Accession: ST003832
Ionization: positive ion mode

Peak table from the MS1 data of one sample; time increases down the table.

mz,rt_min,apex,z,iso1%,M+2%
371.315,18.88,6.7e4,-,-,-
78.956,18.91,2.5e5,-,-,-
128.913,18.91,1.9e5,-,-,-
202.180,18.91,6.7e4,-,-,-
206.943,18.91,5.4e4,-,-,-
420.318,18.93,8.8e4,-,-,-
202.922,18.93,5.2e4,-,-,-
171.138,18.93,4.3e4,-,-,-
178.035,18.93,3.9e4,-,-,-
213.160,18.96,6.6e4,-,-,-
99.055,18.96,5.1e4,-,-,-
776.765,18.96,4.4e4,-,-,-
502.812,18.98,1.5e5,-,-,-
546.803,18.98,8.3e4,-,-,-
608.777,18.98,7.7e4,-,-,-
630.784,18.98,7.6e4,-,-,-
714.767,18.98,7.5e4,-,-,-
608.802,18.98,7.4e4,-,-,-
674.746,18.98,6.9e4,-,-,-
652.766,18.98,6.8e4,-,-,-
114.055,18.98,4.1e4,-,-,-
396.848,19.01,4.7e5,-,-,-
462.820,19.01,3.1e5,-,-,-
418.856,19.01,2.4e5,-,-,-
440.838,19.01,1.7e5,-,-,-
480.857,19.01,1.6e5,-,-,-
568.784,19.01,1.5e5,-,-,-
502.838,19.01,1.3e5,-,-,-
396.874,19.01,1.3e5,-,-,-
524.821,19.01,1.1e5,-,-,-
542.857,19.01,1.1e5,-,-,-
564.839,19.01,9.8e4,-,-,-
586.821,19.01,9.1e4,-,-,-
330.876,19.01,8.6e4,-,-,-
648.820,19.01,7.9e4,-,-,-
732.802,19.01,7.1e4,-,-,-
692.783,19.01,7.0e4,-,-,-
754.783,19.01,5.7e4,-,-,-
436.840,19.01,5.6e4,-,-,-
816.785,19.01,4.7e4,-,-,-
334.873,19.03,4.9e5,-,-,-
224.912,19.03,2.7e5,-,-,-
312.892,19.03,2.6e5,-,-,-
268.902,19.03,1.6e5,-,-,-
228.910,19.03,1.3e5,-,-,-
518.787,19.03,9.8e4,-,-,-
670.803,19.03,8.6e4,-,-,-
144.932,19.03,6.3e4,-,-,-
690.721,19.03,5.7e4,-,-,-
624.749,19.03,4.9e4,-,-,-
138.091,19.03,4.8e4,-,-,-
668.741,19.03,4.7e4,-,-,-
708.758,19.03,4.7e4,-,-,-
664.795,19.03,4.3e4,-,-,-
748.775,19.03,4.1e4,-,-,-
412.822,19.06,2.3e5,-,-,-
478.794,19.06,2.0e5,-,-,-
584.758,19.06,9.4e4,-,-,-
580.813,19.06,6.8e4,-,-,-
331.002,19.06,6.3e4,-,-,-
686.775,19.06,6.1e4,-,-,-
646.758,19.06,5.9e4,-,-,-
393.290,19.06,5.8e4,-,-,-
602.794,19.06,5.2e4,-,-,-
540.795,19.06,4.4e4,-,-,-
562.776,19.06,4.4e4,-,-,-
624.776,19.06,4.3e4,-,-,-
372.829,19.09,3.5e5,-,-,-
228.196,19.09,1.1e5,-,-,-
434.830,19.09,1.0e5,-,-,-
456.812,19.09,9.1e4,-,-,-
144.934,19.09,8.9e4,-,-,-
600.732,19.09,7.3e4,-,-,-
496.831,19.09,7.2e4,-,-,-
374.827,19.09,6.4e4,-,-,-
558.831,19.09,6.2e4,-,-,-
518.812,19.09,5.8e4,-,-,-
144.974,19.09,4.9e4,-,-,-
702.749,19.09,4.4e4,-,-,-
534.761,19.09,4.4e4,-,-,-
101.071,19.09,4.3e4,-,-,-
146.165,19.11,4.7e5,-,-,-
350.848,19.11,2.6e5,-,-,-
96.928,19.11,2.0e5,-,-,-
428.796,19.11,1.6e5,-,-,-
494.768,19.11,1.3e5,-,-,-
308.856,19.11,1.2e5,-,-,-
144.922,19.11,1.1e5,-,-,-
412.847,19.11,7.7e4,-,-,-
472.786,19.11,7.4e4,-,-,-
160.893,19.11,4.8e4,-,-,-
618.768,19.11,4.6e4,-,-,-
616.706,19.11,4.5e4,-,-,-
388.803,19.14,2.3e5,-,-,-
202.892,19.14,1.7e5,-,-,-
80.954,19.14,1.5e5,-,-,-
328.866,19.14,1.4e5,-,-,-
244.883,19.14,1.1e5,-,-,-
512.805,19.14,9.6e4,-,-,-
450.804,19.14,9.5e4,-,-,-
